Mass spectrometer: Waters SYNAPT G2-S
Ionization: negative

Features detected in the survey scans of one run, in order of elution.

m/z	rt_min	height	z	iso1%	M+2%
453.400	10.30	2.5e2	-	-	-
395.190	10.31	5.5e2	-	-	-
839.591	10.31	4.7e2	-	-	-
184.099	10.31	4.0e2	-	-	-
379.269	10.31	3.7e2	-	-	-
256.847	10.31	3.5e2	-	-	-
862.599	10.33	2.0e3	-	-	-
669.459	10.33	4.8e2	-	-	-
567.028	10.33	3.6e2	-	-	-
453.393	10.33	3.2e2	-	-	-
467.286	10.33	2.7e2	-	-	-
921.552	10.35	3.7e2	1	49	-
826.557	10.35	3.7e2	-	-	-
410.241	10.35	2.7e2	-	-	-
936.513	10.37	6.8e2	-	-	-
909.520	10.37	4.6e2	1	56	-
248.972	10.37	2.6e2	-	-	-
129.976	10.37	2.5e2	-	-	-
379.216	10.37	2.5e2	-	-	-
909.506	10.38	3.0e2	1	78	-
233.977	10.38	2.7e2	-	-	-
989.537	10.38	2.5e2	-	-	-
863.604	10.40	1.2e3	1	44	15
232.977	10.40	7.5e2	-	-	-
135.895	10.40	3.4e2	-	-	-
596.290	10.40	2.6e2	-	-	-
920.547	10.42	6.0e2	-	-	-
776.563	10.43	1.8e3	1	52	17
904.573	10.43	1.1e3	1	55	-
937.512	10.43	4.9e2	1	39	-
437.224	10.43	3.7e2	-	-	-
908.514	10.46	6.9e2	-	-	-
128.928	10.46	4.1e2	-	-	-
337.040	10.46	3.1e2	-	-	-
295.138	10.46	2.5e2	-	-	-
100.933	10.48	1.3e3	-	-	-
433.237	10.48	8.7e2	-	-	-
233.973	10.48	3.6e2	-	-	-
484.278	10.48	2.9e2	-	-	-
268.149	10.50	4.8e2	-	-	-
149.994	10.50	3.6e2	-	-	-
531.078	10.50	3.0e2	-	-	-
853.573	10.50	2.5e2	-	-	-
365.074	10.51	1.1e3	1	35	-
1056.741	10.51	3.6e2	-	-	-
421.039	10.51	3.2e2	-	-	-
349.111	10.51	3.1e2	-	-	-
141.924	10.51	2.5e2	-	-	-
333.136	10.53	1.6e3	-	-	-
405.067	10.53	9.3e2	1	29	-
283.138	10.53	3.1e2	-	-	-
323.107	10.53	3.0e2	-	-	-
553.287	10.53	3.0e2	-	-	-
350.128	10.53	2.8e2	-	-	-
433.062	10.55	5.0e2	-	-	-
920.533	10.55	3.0e2	-	-	-
369.302	10.57	4.9e2	-	-	-
469.228	10.57	4.3e2	-	-	-
158.082	10.57	2.8e2	-	-	-
409.237	10.58	8.4e2	-	-	-
531.069	10.58	5.8e2	-	-	-
254.959	10.58	3.3e2	-	-	-
179.883	10.60	2.5e2	-	-	-
381.196	10.62	3.6e3	1	19	-
411.186	10.62	1.4e3	-	-	-
351.253	10.62	8.8e2	-	-	-
410.316	10.62	6.7e2	-	-	-
904.580	10.62	5.8e2	-	-	-
307.160	10.62	4.1e2	-	-	-
201.857	10.62	3.2e2	-	-	-
491.361	10.62	2.9e2	-	-	-
349.002	10.62	2.8e2	-	-	-
377.249	10.62	2.6e2	-	-	-
409.206	10.65	3.4e3	1	34	-
409.310	10.65	9.8e2	-	-	-
274.886	10.65	2.6e2	-	-	-
467.285	10.68	1.4e3	1	35	-
184.098	10.68	3.2e2	-	-	-
862.588	10.70	3.5e2	-	-	-
908.519	10.70	3.2e2	-	-	-
222.842	10.70	3.1e2	-	-	-
863.608	10.71	3.9e2	-	-	-
244.976	10.78	5.0e2	-	-	-
410.238	10.78	2.7e2	-	-	-
409.101	10.78	2.5e2	-	-	-
383.317	10.80	4.2e2	-	-	-
377.163	10.83	8.0e2	-	-	-
259.993	10.83	3.3e2	-	-	-
552.057	10.83	2.6e2	-	-	-
409.235	10.85	5.6e2	-	-	-
397.209	10.86	3.7e2	-	-	-
365.142	10.90	5.4e2	-	-	-
531.075	10.90	3.0e2	-	-	-
236.961	10.90	2.9e2	-	-	-
397.081	10.90	2.7e2	-	-	-
309.154	10.91	3.1e2	-	-	-
206.987	10.91	3.0e2	-	-	-
201.859	10.91	2.9e2	-	-	-
921.551	10.91	2.7e2	-	-	-
723.582	10.91	2.6e2	-	-	-
972.556	10.91	2.6e2	-	-	-
355.206	10.95	4.3e2	-	-	-
401.001	10.97	3.0e2	-	-	-
483.274	10.98	7.5e2	-	-	-
260.987	10.98	3.0e2	-	-	-
215.002	10.98	2.4e2	-	-	-
421.189	11.01	6.3e2	-	-	-
153.019	11.01	3.5e2	-	-	-
129.975	11.01	3.3e2	-	-	-
541.030	11.01	2.7e2	-	-	-
321.175	11.03	3.8e3	1	14	-
397.205	11.03	7.2e2	-	-	-
389.162	11.03	4.8e2	-	-	-
179.035	11.03	2.8e2	-	-	-
187.007	11.05	2.8e2	-	-	-
838.577	11.05	2.6e2	-	-	-
233.973	11.06	2.8e2	-	-	-
553.049	11.06	2.7e2	-	-	-
776.500	11.08	7.2e2	1	49	15
423.987	11.10	2.5e2	-	-	-
681.533	11.10	2.5e2	-	-	-
465.214	11.11	3.9e2	1	36	-
505.192	11.11	3.0e2	-	-	-
489.215	11.13	1.3e3	1	24	-
521.153	11.13	7.9e2	1	29	-
316.949	11.13	2.8e2	-	-	-
323.190	11.15	2.1e3	1	20	-
490.214	11.15	3.0e2	-	-	-
215.000	11.15	2.5e2	-	-	-
393.104	11.17	5.1e2	-	-	-
218.985	11.17	3.9e2	-	-	-
531.070	11.17	3.8e2	-	-	-
180.973	11.17	3.4e2	-	-	-
361.167	11.19	1.9e3	1	19	-
378.157	11.19	4.6e2	-	-	-
441.253	11.21	3.3e3	1	28	11
377.139	11.21	5.3e2	-	-	-
411.095	11.23	3.5e2	-	-	-
351.142	11.23	3.2e2	-	-	-
433.097	11.23	2.9e2	-	-	-
215.990	11.23	2.4e2	-	-	-
379.157	11.25	1.5e3	1	29	-
573.334	11.26	6.6e2	-	-	-
435.253	11.26	3.5e2	-	-	-
200.995	11.26	2.8e2	-	-	-
486.279	11.26	2.7e2	-	-	-
401.004	11.26	2.6e2	-	-	-
573.031	11.26	2.5e2	-	-	-
485.280	11.28	1.7e3	1	42	13
529.307	11.28	1.2e3	1	27	-
599.319	11.28	3.1e2	-	-	-
283.264	11.28	2.8e2	-	-	-
183.011	11.30	4.6e2	-	-	-
323.169	11.30	3.0e2	-	-	-
208.990	11.30	2.7e2	-	-	-
273.076	11.31	2.9e2	-	-	-
384.195	11.33	5.9e2	-	-	-
367.216	11.35	1.4e3	1	21	9
571.295	11.35	2.9e2	-	-	-
397.333	11.38	1.2e3	-	-	-
497.260	11.38	4.0e2	-	-	-
395.131	11.38	3.2e2	-	-	-
400.999	11.38	2.9e2	-	-	-
209.079	11.39	3.2e2	-	-	-
342.145	11.39	2.8e2	-	-	-
322.047	11.39	2.6e2	-	-	-
384.192	11.43	7.7e2	-	-	-
308.199	11.46	2.8e2	-	-	-
339.126	11.46	2.8e2	-	-	-
178.051	11.48	5.2e2	-	-	-
531.072	11.48	3.6e2	-	-	-
257.049	11.48	3.0e2	-	-	-
411.221	11.50	3.6e3	1	30	-
411.242	11.51	9.9e2	1	22	-
481.299	11.51	7.5e2	1	49	-
405.193	11.51	5.7e2	-	-	-
307.195	11.56	2.7e3	1	14	7
299.096	11.56	2.8e2	-	-	-
439.961	11.56	2.7e2	-	-	-
838.595	11.58	3.5e2	-	-	-
552.053	11.58	2.5e2	-	-	-
220.956	11.63	2.7e2	-	-	-
485.280	11.63	2.6e2	-	-	-
257.048	11.65	3.4e2	-	-	-
455.270	11.66	5.4e2	-	-	-
183.012	11.66	4.6e2	-	-	-
327.191	11.68	5.5e2	-	-	-
377.247	11.68	2.6e2	-	-	-
409.231	11.68	2.5e2	-	-	-
411.349	11.70	4.4e2	-	-	-
409.145	11.70	3.5e2	-	-	-
393.172	11.71	1.1e3	1	29	-
384.188	11.71	4.3e2	-	-	-
439.963	11.71	3.0e2	-	-	-
531.065	11.71	2.6e2	-	-	-
381.232	11.76	4.3e3	1	22	4
215.002	11.76	3.0e2	-	-	-
213.975	11.76	2.9e2	-	-	-
383.145	11.76	2.7e2	-	-	-
326.188	11.78	3.5e3	-	-	-
